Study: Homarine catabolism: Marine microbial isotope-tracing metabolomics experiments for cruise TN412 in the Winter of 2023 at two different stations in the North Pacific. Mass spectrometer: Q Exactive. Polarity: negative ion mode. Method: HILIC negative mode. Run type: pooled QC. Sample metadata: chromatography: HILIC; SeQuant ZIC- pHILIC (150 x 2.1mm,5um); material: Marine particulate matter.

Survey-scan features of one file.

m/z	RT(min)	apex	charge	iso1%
93.000	2.23	1.7e5	-	-
183.102	2.23	6.7e4	-	-
107.049	2.23	4.2e4	-	-
145.123	2.23	2.9e4	-	-
375.130	2.25	8.4e4	-	-
229.156	2.25	4.9e4	-	-
111.019	2.25	4.0e4	-	-
165.019	2.25	2.8e4	-	-
225.161	2.26	1.7e5	-	-
61.017	2.26	1.5e5	-	-
305.125	2.26	1.4e5	-	-
349.203	2.26	7.6e4	-	-
287.129	2.26	7.0e4	-	-
163.039	2.26	6.5e4	-	-
153.019	2.26	4.5e4	-	-
215.092	2.26	4.0e4	-	-
213.044	2.28	1.8e5	-	-
214.082	2.28	1.5e5	-	-
241.072	2.28	8.0e4	-	-
87.008	2.28	4.1e4	-	-
117.928	2.28	3.9e4	-	-
131.070	2.29	2.4e5	-	-
157.086	2.29	2.3e5	-	-
245.103	2.29	2.2e5	-	-
431.244	2.29	1.7e5	-	-
214.145	2.29	1.6e5	-	-
173.118	2.29	1.5e5	-	-
143.071	2.29	1.2e5	-	-
215.118	2.29	1.1e5	-	-
199.105	2.29	1.1e5	-	-
398.211	2.29	9.4e4	-	-
291.109	2.29	8.6e4	-	-
187.061	2.29	7.4e4	-	-
171.066	2.29	5.3e4	-	-
201.076	2.29	4.4e4	-	-
187.097	2.29	4.0e4	-	-
227.202	2.29	3.8e4	-	-
113.060	2.29	3.1e4	-	-
98.955	2.31	1.5e5	-	-
199.061	2.31	1.4e5	-	-
261.135	2.31	1.2e5	-	-
208.110	2.31	6.7e4	-	-
157.050	2.31	4.4e4	-	-
169.086	2.31	4.4e4	-	-
101.060	2.34	2.3e5	-	-
79.956	2.34	3.3e4	-	-
101.980	2.35	3.8e4	-	-
233.103	2.37	2.3e5	-	-
74.993	2.37	6.7e4	-	-
139.006	2.38	5.2e4	-	-
96.976	2.38	3.6e4	-	-
61.002	2.41	1.3e5	-	-
95.975	2.41	4.4e4	-	-
211.278	2.41	3.9e4	-	-
167.053	2.41	3.5e4	-	-
61.027	2.43	5.5e4	-	-
129.055	2.43	3.8e4	-	-
87.008	2.46	3.7e4	-	-
112.985	2.46	2.1e4	-	-
63.999	2.48	8.0e4	-	-
222.970	2.48	3.3e4	-	-
123.803	2.48	2.9e4	-	-
350.871	2.49	3.7e4	-	-
94.029	2.51	5.5e4	-	-
327.986	2.51	4.1e4	-	-
157.011	2.51	4.1e4	-	-
148.112	2.51	3.6e4	-	-
114.935	2.52	8.8e4	-	-
226.965	2.55	3.1e4	-	-
123.847	2.55	3.0e4	-	-
209.045	2.57	7.3e4	-	-
310.878	2.58	5.8e4	-	-
90.970	2.58	3.7e4	-	-
61.036	2.60	8.2e4	-	-
265.130	2.60	7.6e4	-	-
96.008	2.60	4.3e4	-	-
93.017	2.60	3.8e4	-	-
215.010	2.60	3.7e4	-	-
112.998	2.61	5.2e4	-	-
228.070	2.61	3.5e4	-	-
83.024	2.63	5.7e4	-	-
144.975	2.64	4.0e4	-	-
72.969	2.64	3.3e4	-	-
311.169	2.66	4.9e4	-	-
283.630	2.66	3.8e4	-	-
164.899	2.67	4.6e4	-	-
162.902	2.69	7.0e4	-	-
212.876	2.69	4.3e4	-	-
228.932	2.71	6.1e4	-	-
84.950	2.71	3.0e4	-	-
117.018	2.74	3.4e4	-	-
71.013	2.75	5.0e4	-	-
206.163	2.75	3.2e4	-	-
78.918	2.75	3.2e4	-	-
249.993	2.77	3.1e4	-	-
239.140	2.78	7.9e4	-	-
260.880	2.78	6.3e4	-	-
238.128	2.78	4.1e4	-	-
247.961	2.78	2.3e4	-	-
114.935	2.81	1.2e5	-	-
222.970	2.81	3.5e4	-	-
133.032	2.81	3.4e4	-	-
167.053	2.81	3.1e4	-	-
107.049	2.83	2.8e4	-	-
141.001	2.86	9.4e4	-	-
95.975	2.89	4.3e4	-	-
123.846	2.89	2.6e4	-	-
272.019	2.90	3.2e4	-	-
100.985	2.92	1.3e5	-	-
109.010	2.92	5.4e4	-	-
157.086	2.92	3.8e4	-	-
79.956	2.92	3.3e4	-	-
166.957	2.92	3.2e4	-	-
156.996	2.94	1.2e5	-	-
93.017	2.94	2.7e4	-	-
87.008	2.97	3.7e4	-	-
116.933	2.98	1.4e5	-	-
154.998	2.98	5.3e4	-	-
560.877	3.00	6.7e4	-	-
101.023	3.00	2.8e4	-	-
115.003	3.01	3.6e4	-	-
105.935	3.01	3.6e4	-	-
61.009	3.01	3.4e4	-	-
339.905	3.03	2.1e5	-	-
152.986	3.03	4.6e4	-	-
562.875	3.03	3.5e4	-	-
325.185	3.04	3.3e4	-	-
61.003	3.06	1.2e5	-	-
83.024	3.06	7.7e4	-	-
123.901	3.06	5.3e4	-	-
157.011	3.06	3.1e4	-	-
78.918	3.06	2.2e4	-	-
143.070	3.07	2.8e4	-	-
61.027	3.09	6.7e4	-	-
167.053	3.09	2.6e4	-	-
125.035	3.11	8.3e4	-	-
178.934	3.11	3.9e4	-	-
393.958	3.11	2.5e4	-	-
133.032	3.11	2.4e4	-	-
82.960	3.12	3.3e4	-	-
215.010	3.12	2.3e4	-	-
117.055	3.14	3.1e4	-	-
61.017	3.15	1.8e5	-	-
272.019	3.15	3.7e4	-	-
144.975	3.18	3.7e4	-	-
211.278	3.18	3.2e4	-	-
114.935	3.20	1.7e5	-	-
61.027	3.20	3.7e4	-	-
96.959	3.21	1.2e5	-	-
206.047	3.21	6.7e4	-	-
124.990	3.23	1.9e5	-	-
187.061	3.24	3.4e4	-	-
148.113	3.26	3.9e4	-	-
248.902	3.28	2.7e4	-	-
122.071	3.29	2.0e4	-	-
61.027	3.31	7.4e4	-	-
122.032	3.32	5.5e4	-	-
71.013	3.32	4.1e4	-	-
87.008	3.32	3.2e4	-	-
99.008	3.32	2.8e4	-	-
123.841	3.32	2.4e4	-	-
99.044	3.34	3.9e4	-	-
117.928	3.34	3.9e4	-	-
233.103	3.37	8.6e4	-	-
61.008	3.37	3.1e4	-	-
95.975	3.39	4.5e4	-	-
144.975	3.39	3.6e4	-	-
61.037	3.40	4.1e4	-	-
209.045	3.42	7.3e4	-	-
145.050	3.42	3.2e4	-	-
249.046	3.42	2.7e4	-	-
127.003	3.43	7.6e4	-	-
212.132	3.43	4.8e4	-	-
222.970	3.43	4.2e4	-	-
86.024	3.45	4.4e4	-	-
72.969	3.45	4.0e4	-	-
143.071	3.45	3.5e4	-	-
178.934	3.45	3.2e4	-	-
211.278	3.46	3.8e4	-	-
182.012	3.46	2.9e4	-	-
327.986	3.48	3.9e4	-	-
61.002	3.49	1.8e5	-	-
61.017	3.49	9.2e4	-	-
107.049	3.49	4.5e4	-	-
61.017	3.51	1.1e5	-	-
212.876	3.51	4.0e4	-	-
226.948	3.51	3.3e4	-	-
117.055	3.53	3.6e4	-	-
212.017	3.54	4.0e4	-	-
129.055	3.57	5.5e4	-	-
311.169	3.57	4.5e4	-	-
171.102	3.59	2.9e4	-	-
206.163	3.59	2.9e4	-	-
128.034	3.59	2.0e4	-	-
357.062	3.60	2.9e4	-	-
61.002	3.62	1.9e5	-	-
250.037	3.62	2.9e4	-	-
186.113	3.63	5.2e4	-	-
326.852	3.63	4.7e4	-	-
80.916	3.65	4.0e4	-	-
215.010	3.65	3.9e4	-	-
79.956	3.65	3.3e4	-	-
238.128	3.66	5.5e4	-	-
228.932	3.68	4.0e4	-	-
117.928	3.68	3.5e4	-	-
272.019	3.68	3.0e4	-	-
327.986	3.69	3.9e4	-	-
101.023	3.71	3.1e4	-	-
115.003	3.74	4.2e4	-	-
249.993	3.74	3.7e4	-	-
247.960	3.74	3.2e4	-	-
265.130	3.76	5.4e4	-	-
249.046	3.76	3.3e4	-	-
211.278	3.79	3.2e4	-	-
196.910	3.80	5.0e4	-	-
212.876	3.80	3.6e4	-	-
61.001	3.82	1.8e5	-	-
61.027	3.82	7.7e4	-	-
82.960	3.82	4.5e4	-	-
114.935	3.83	1.4e5	-	-
71.013	3.83	4.9e4	-	-
148.112	3.83	3.5e4	-	-
227.202	3.83	3.5e4	-	-
112.998	3.85	3.3e4	-	-
206.163	3.85	3.3e4	-	-
166.957	3.86	4.1e4	-	-
106.040	3.88	2.6e5	-	-
284.268	3.88	1.0e5	-	-
133.032	3.88	3.6e4	-	-
87.008	3.88	3.4e4	-	-
272.019	3.88	3.0e4	-	-
99.008	3.88	3.0e4	-	-
133.991	3.89	1.0e5	-	-
101.980	3.91	3.6e4	-	-
123.836	3.91	2.7e4	-	-
117.018	3.94	3.0e4	-	-
212.132	3.96	4.7e4	-	-
112.985	3.96	2.8e4	-	-
114.935	3.99	1.6e5	-	-
99.044	3.99	3.2e4	-	-
101.023	3.99	2.8e4	-	-
61.036	4.00	7.7e4	-	-
357.062	4.00	4.3e4	-	-
83.024	4.02	1.2e5	-	-
311.169	4.02	4.9e4	-	-
310.878	4.02	4.5e4	-	-
61.008	4.02	4.0e4	-	-
115.003	4.03	3.9e4	-	-
211.278	4.03	2.8e4	-	-
215.009	4.08	3.5e4	-	-
206.163	4.08	3.1e4	-	-
90.970	4.09	3.3e4	-	-
228.932	4.11	4.7e4	-	-
239.108	4.11	3.3e4	-	-
114.935	4.12	1.4e5	-	-
111.019	4.12	6.7e4	-	-
281.249	4.12	2.5e4	-	-
226.942	4.14	3.0e4	-	-
136.991	4.17	8.3e4	-	-
117.018	4.17	3.4e4	-	-
71.013	4.19	4.6e4	-	-
143.107	4.20	9.9e4	-	-
61.027	4.20	6.8e4	-	-
74.993	4.20	3.7e4	-	-
249.098	4.22	4.7e4	-	-
326.852	4.22	3.6e4	-	-
123.786	4.23	2.4e4	-	-
106.040	4.25	1.4e5	-	-
103.998	4.26	4.0e4	-	-
173.045	4.29	4.2e4	-	-
99.044	4.29	3.2e4	-	-
101.023	4.29	3.1e4	-	-
79.956	4.31	4.0e4	-	-
178.933	4.32	3.0e4	-	-
93.045	4.34	2.3e5	-	-
61.017	4.35	1.3e5	-	-
61.027	4.35	6.6e4	-	-
248.900	4.35	3.3e4	-	-
227.202	4.35	2.9e4	-	-
114.935	4.37	1.5e5	-	-
214.081	4.37	1.2e5	-	-
61.002	4.37	8.4e4	-	-
61.005	4.37	4.3e4	-	-
112.998	4.38	7.3e4	-	-
72.008	4.38	5.1e4	-	-
93.019	4.40	5.0e4	-	-
82.960	4.40	4.8e4	-	-
115.003	4.40	3.7e4	-	-
96.008	4.40	3.0e4	-	-
310.878	4.41	2.8e4	-	-
148.112	4.43	4.5e4	-	-
157.011	4.43	4.1e4	-	-
184.007	4.45	5.7e4	-	-
215.010	4.45	4.7e4	-	-
210.059	4.46	1.4e5	-	-
87.008	4.46	4.3e4	-	-
211.278	4.46	3.6e4	-	-
249.045	4.46	2.8e4	-	-
61.027	4.48	7.1e4	-	-
283.630	4.48	4.1e4	-	-
123.784	4.49	2.7e4	-	-
61.115	4.51	1.6e5	-	-
186.113	4.51	7.3e4	-	-
212.132	4.51	4.9e4	-	-
226.940	4.51	3.2e4	-	-
101.023	4.52	3.6e4	-	-
123.829	4.54	3.4e4	-	-
114.935	4.55	1.2e5	-	-
160.972	4.57	5.3e4	-	-
249.098	4.57	3.5e4	-	-
109.040	4.58	3.7e4	-	-
326.852	4.58	3.6e4	-	-
287.993	4.60	4.0e4	-	-
116.959	4.61	1.4e5	-	-
110.975	4.64	2.1e5	-	-
227.202	4.64	4.1e4	-	-
114.935	4.69	1.1e5	-	-
86.024	4.69	4.5e4	-	-
239.113	4.69	4.0e4	-	-
79.956	4.69	4.0e4	-	-
157.011	4.69	3.7e4	-	-
117.018	4.69	3.1e4	-	-
206.163	4.69	3.0e4	-	-
83.024	4.71	1.3e5	-	-
239.108	4.71	3.2e4	-	-
143.071	4.71	3.0e4	-	-
212.876	4.72	3.3e4	-	-
107.049	4.72	3.3e4	-	-
222.970	4.72	2.9e4	-	-
61.003	4.74	1.2e5	-	-
101.980	4.74	3.1e4	-	-
96.008	4.74	3.0e4	-	-
123.901	4.74	2.3e4	-	-
84.950	4.75	1.7e5	-	-
61.004	4.75	5.5e4	-	-
166.957	4.75	3.3e4	-	-
249.048	4.77	2.3e4	-	-
144.975	4.77	2.1e4	-	-
287.993	4.78	3.0e4	-	-
249.098	4.84	3.4e4	-	-
212.017	4.86	5.0e4	-	-
141.001	4.87	9.2e4	-	-
393.957	4.87	3.3e4	-	-
114.935	4.89	1.1e5	-	-
61.027	4.89	7.4e4	-	-
107.049	4.89	4.2e4	-	-
72.969	4.89	2.8e4	-	-
103.039	4.91	1.1e5	-	-
135.035	4.95	3.3e4	-	-
123.786	4.95	2.3e4	-	-
115.003	4.97	4.5e4	-	-
248.901	4.97	3.4e4	-	-
560.877	4.98	4.0e4	-	-
144.975	4.98	2.7e4	-	-
114.935	5.00	1.3e5	-	-
155.001	5.00	1.2e5	-	-
235.121	5.00	1.1e5	-	-
325.185	5.00	2.8e4	-	-
154.947	5.00	2.3e4	-	-
61.036	5.01	7.2e4	-	-
157.011	5.01	3.6e4	-	-
106.040	5.03	1.8e5	-	-
61.115	5.03	1.7e5	-	-
194.906	5.03	3.3e4	-	-
79.956	5.03	3.2e4	-	-
226.937	5.03	2.7e4	-	-
83.024	5.04	9.5e4	-	-
206.163	5.04	3.3e4	-	-
249.993	5.04	2.8e4	-	-
227.202	5.06	3.4e4	-	-
222.970	5.09	4.1e4	-	-
215.010	5.09	3.9e4	-	-
83.035	5.10	4.9e4	-	-
78.918	5.10	3.2e4	-	-
96.008	5.10	2.5e4	-	-
123.831	5.10	2.3e4	-	-
61.017	5.12	7.5e4	-	-
61.027	5.12	6.2e4	-	-
148.112	5.12	5.1e4	-	-
327.986	5.14	4.1e4	-	-
139.006	5.17	3.8e4	-	-
114.935	5.20	1.2e5	-	-
61.011	5.21	3.9e4	-	-
72.008	5.21	3.8e4	-	-
72.969	5.23	3.4e4	-	-
325.185	5.24	3.1e4	-	-
87.008	5.26	8.4e4	-	-
222.970	5.26	3.2e4	-	-
178.934	5.27	3.5e4	-	-
171.138	5.30	5.5e4	-	-
135.043	5.32	5.1e4	-	-
103.998	5.32	4.4e4	-	-
117.928	5.32	4.2e4	-	-
135.944	5.33	1.7e5	-	-
74.990	5.33	6.2e4	-	-
80.011	5.33	5.8e4	-	-
61.027	5.35	6.5e4	-	-
80.916	5.35	4.3e4	-	-
283.630	5.37	3.4e4	-	-
78.918	5.37	3.4e4	-	-
